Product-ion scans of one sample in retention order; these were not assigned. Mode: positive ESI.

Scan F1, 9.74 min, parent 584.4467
[520.267,100],[552.397,98],[580.368,98],[581.395,88],[226.956,87],[573.908,85],[561.027,81],[439.329,79],[542.801,77],[416.363,75],[447.893,75],[568.139,75],[310.207,73],[376.880,73],[442.991,73],[343.199,71],[511.763,69],[226.253,67],[242.002,67],[519.407,67],[566.879,67],[273.144,65]

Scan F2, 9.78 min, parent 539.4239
[539.423,100],[342.902,21],[336.921,20],[410.690,18],[537.325,17],[537.861,16],[537.372,14],[453.361,13],[306.890,13],[226.949,12],[200.862,11],[269.970,11],[503.325,10],[203.151,10],[535.799,10],[452.417,9],[537.265,9],[537.491,9],[536.610,8],[104.098,8],[536.108,6],[200.952,3]

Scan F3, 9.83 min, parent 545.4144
[545.420,100],[543.391,28],[234.119,25],[135.010,24],[512.299,24],[543.914,24],[227.131,23],[233.115,23],[366.905,23],[412.970,22],[213.211,21],[499.371,21],[151.887,21],[259.029,20],[231.095,19],[423.426,17],[291.188,16],[500.461,16],[542.990,16],[543.491,16],[235.131,15],[543.756,14]

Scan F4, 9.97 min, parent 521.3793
[453.373,100],[388.856,98],[377.260,85],[389.838,84],[366.140,76],[349.228,73],[261.161,67],[226.951,56],[374.863,55],[312.148,49],[514.834,47],[446.845,40],[493.660,9]

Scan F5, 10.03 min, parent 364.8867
[256.221,100],[279.133,100],[226.954,96],[315.211,88],[352.232,75],[351.385,63],[230.902,59],[295.874,43],[279.310,18],[118.922,12],[152.171,10]

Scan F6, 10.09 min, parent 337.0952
[207.095,100],[288.103,94],[103.855,91],[134.985,18]

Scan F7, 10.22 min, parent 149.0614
[116.974,100],[123.965,53],[98.961,27],[133.962,23],[105.951,21],[110.011,20],[128.938,18],[131.895,7],[102.979,4]

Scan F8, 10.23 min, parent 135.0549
[115.963,100],[121.092,60],[116.975,53],[128.089,49],[117.959,38],[106.994,34]

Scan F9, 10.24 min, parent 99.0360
[90.006,100]

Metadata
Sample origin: Homo sapiens
MS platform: maXis
Material: skin swab
Extract: ethanol-water (1:1)
Method: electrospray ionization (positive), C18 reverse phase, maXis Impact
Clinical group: healthy
Dataset: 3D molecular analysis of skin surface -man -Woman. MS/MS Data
